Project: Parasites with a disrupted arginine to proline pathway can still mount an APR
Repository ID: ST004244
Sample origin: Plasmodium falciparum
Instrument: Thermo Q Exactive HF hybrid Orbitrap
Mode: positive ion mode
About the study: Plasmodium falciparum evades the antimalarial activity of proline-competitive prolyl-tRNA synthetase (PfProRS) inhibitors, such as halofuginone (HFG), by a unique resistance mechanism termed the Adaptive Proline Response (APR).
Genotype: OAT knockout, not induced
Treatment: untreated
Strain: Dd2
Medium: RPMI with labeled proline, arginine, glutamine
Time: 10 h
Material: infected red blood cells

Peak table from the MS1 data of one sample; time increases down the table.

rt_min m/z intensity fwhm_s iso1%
6.89 124.087 3.1e6 4 -
6.89 174.136 2.9e6 1 -
6.89 196.170 2.4e6 2 -
6.89 692.521 1.7e6 3 37
6.89 690.506 4.5e5 3 43
6.89 128.131 1.1e6 1 -
6.89 166.086 7.8e5 1 -
6.89 288.289 6.8e5 33 -
6.89 143.118 6.8e5 5 -
6.90 74.096 1.3e6 2 -
6.90 175.140 8.7e5 1 -
6.91 198.185 3.4e6 2 14
6.91 127.125 7.6e5 1 -
6.91 84.508 1.0e6 2 -
6.92 678.506 2.8e6 3 40
6.92 776.579 1.3e6 4 44
6.92 187.225 9.0e5 2 -
6.92 778.595 7.3e5 4 49
6.92 139.131 4.2e5 2 -
6.92 158.027 1.2e6 2 -
6.92 120.081 5.5e5 3 10
6.93 166.086 2.0e6 3 11
6.93 74.096 1.2e6 2 -
6.93 676.490 7.1e5 3 39
6.93 127.125 1.7e6 2 -
6.93 84.508 1.0e6 7 -
6.93 130.159 4.7e5 7 -
6.94 198.185 3.3e6 3 -
6.94 84.509 6.3e5 6 -
6.94 118.065 4.4e5 1 -
6.94 218.100 4.3e5 4 11
6.95 100.076 2.4e6 10 6
6.95 127.125 1.6e6 2 12
6.95 196.170 2.5e6 4 -
6.96 74.096 1.4e6 1 -
6.96 124.087 1.6e6 1 -
6.96 101.071 1.6e6 10 -
6.96 182.985 1.2e6 1 -
6.96 141.959 1.1e6 1 -
6.96 130.159 6.1e5 28 -
6.96 172.133 4.3e5 26 -
6.97 198.185 3.2e6 2 -
6.99 231.170 7.4e5 5 13
6.99 124.087 1.4e6 1 -
7.00 158.027 1.2e6 2 -
7.02 182.081 1.2e6 2 -
7.02 84.508 5.2e5 2 -
7.02 195.088 4.4e5 12 -
7.02 124.087 2.4e6 2 -
7.03 158.154 4.2e5 5 10
7.03 124.087 2.7e6 1 7
7.04 198.185 3.2e6 4 -
7.04 182.081 1.3e6 3 9
7.04 704.485 6.3e5 4 46
7.04 365.277 5.4e5 3 22
7.04 343.295 5.0e5 4 22
7.06 124.087 2.4e6 3 -
7.06 158.027 1.2e6 4 -
7.06 196.170 2.4e6 5 -
7.06 100.076 2.3e6 2 -
7.07 644.425 6.3e5 4 35
7.07 74.096 1.8e6 8 -
7.10 196.170 2.3e6 1 15
7.10 124.087 1.5e6 2 -
7.10 199.189 4.3e5 4 -
7.10 184.073 1.1e6 2 -
7.11 100.076 2.2e6 4 -
7.13 700.452 6.8e5 4 41
7.13 678.469 3.3e6 4 40
7.13 184.073 1.5e6 4 -
7.13 124.087 1.2e6 6 -
7.13 132.102 4.2e5 1 -
7.14 192.160 8.0e5 3 13
7.15 74.096 2.2e6 5 -
7.15 132.102 1.6e6 2 -
7.15 158.027 1.2e6 2 8
7.16 787.668 2.0e6 4 49
7.16 698.436 4.4e5 4 35
7.16 676.454 1.7e6 5 41
7.16 785.652 1.5e6 4 48
7.16 101.071 9.2e5 6 -
7.16 192.160 7.9e5 2 14
7.17 198.185 3.0e6 4 -
7.17 196.170 2.3e6 4 -
7.17 132.102 2.1e6 3 7
7.17 86.096 6.3e5 4 6
7.18 158.027 1.0e6 2 -
7.19 196.170 2.4e6 2 -
7.19 146.165 8.4e5 14 -
7.19 198.185 3.0e6 1 -
7.20 759.636 4.4e5 5 -
7.21 187.225 7.7e5 2 -
7.21 118.065 4.7e5 25 -
7.22 141.000 4.1e5 5 8
7.23 100.076 2.4e6 3 -
7.23 124.087 9.5e5 1 -
7.23 198.185 3.3e6 3 -
7.23 196.170 2.5e6 3 -
7.23 664.454 9.4e5 6 36
7.23 733.622 5.6e5 3 48
7.24 216.085 7.7e5 2 -
7.24 101.071 4.2e5 6 -
7.24 124.087 1.1e6 2 -
7.24 146.165 1.0e6 5 -
7.24 279.093 8.3e5 32 21
7.24 673.423 4.7e5 6 16
7.26 216.085 7.7e5 11 -
7.26 102.128 7.0e5 5 -
7.26 158.027 1.1e6 6 -
7.26 195.088 4.2e5 2 -
7.27 100.076 2.3e6 5 -
7.27 196.170 2.4e6 1 -
7.27 672.421 1.3e6 6 -
7.27 666.434 1.2e6 4 35
7.27 198.185 3.1e6 3 13
7.27 731.605 2.6e6 4 46
7.27 318.167 6.5e5 22 17
7.27 662.439 4.2e5 6 -
7.28 705.590 1.4e6 3 46
7.29 196.170 2.3e6 2 -
7.29 132.102 2.0e6 2 8
7.29 729.590 1.0e6 5 50
7.30 195.088 4.3e5 3 -
7.30 199.189 4.1e5 4 8
7.31 198.185 3.0e6 2 -
7.31 146.165 9.2e5 3 -
7.32 74.096 3.5e6 2 -
7.32 124.087 8.7e5 2 -
7.32 196.170 2.4e6 2 -
7.32 260.124 7.3e5 4 10
7.32 717.589 5.3e5 4 47
7.33 184.073 1.0e6 2 -
7.33 78.173 5.8e5 1 -
7.34 636.423 3.0e6 4 33
7.34 78.174 6.9e5 4 -
7.35 74.096 3.4e6 4 -
7.35 184.073 2.2e6 3 5
7.35 78.173 1.2e6 4 -
7.35 658.405 7.2e5 6 32
7.35 78.285 5.3e5 3 -
7.35 158.027 1.1e6 2 -
7.36 196.170 2.3e6 2 -
7.36 124.087 8.4e5 3 -
7.36 226.951 7.9e5 1 -
7.37 198.185 3.0e6 4 -
7.37 701.558 2.6e6 4 44
7.37 86.096 1.1e6 7 5
7.37 102.128 7.1e5 6 -
7.37 726.057 5.0e5 3 16
7.38 146.165 7.9e5 3 -
7.38 622.407 4.2e5 4 36
7.38 90.977 2.4e6 1 -
7.38 196.170 2.4e6 2 -
7.38 689.558 9.3e5 3 43
7.38 104.107 9.1e5 3 -
7.38 124.087 7.5e5 3 -
7.39 158.027 1.0e6 4 -
7.39 118.065 4.2e5 2 -
7.39 100.076 2.1e6 1 -
7.39 146.165 8.0e5 1 -
7.40 187.225 7.3e5 2 -
7.40 247.144 9.1e5 3 14
7.40 675.542 4.7e5 3 42
7.41 100.076 1.9e6 3 -
7.41 228.955 1.4e6 1 -
7.42 793.543 1.2e6 4 49
7.42 723.540 8.0e5 5 47
7.42 269.126 1.4e6 3 17
7.42 697.524 1.3e6 3 38
7.42 711.540 8.7e5 3 46
7.43 216.923 7.8e5 6 -
7.44 295.942 1.4e6 7 -
7.45 158.968 6.2e5 8 -
7.46 159.967 2.0e6 8 -
7.46 737.358 1.4e6 5 17
7.46 158.967 6.6e5 6 -
7.46 107.728 5.1e5 7 -
7.46 70.541 4.2e5 7 -
7.46 90.731 4.1e5 7 -
7.46 70.540 6.3e5 7 -
7.46 92.981 6.0e5 9 -
7.46 78.094 5.8e5 7 -
7.46 218.151 4.7e5 3 -
7.46 85.648 4.3e5 6 -
7.47 236.071 3.4e6 8 -
7.47 703.364 1.1e6 5 -
7.47 669.371 6.3e5 6 -
7.47 771.351 1.3e6 6 134
7.48 432.917 1.9e6 8 -
7.48 668.869 2.8e6 5 -
7.48 160.968 8.1e5 8 -
7.48 296.943 4.8e5 7 -
7.48 237.075 4.7e5 7 -
7.48 600.882 4.3e5 7 -
7.49 499.904 3.6e6 7 -
7.49 364.930 1.5e6 7 9
7.49 132.003 6.8e5 7 -
7.49 107.727 6.2e5 7 -
7.49 90.730 6.0e5 8 -
7.49 362.914 4.8e5 4 -
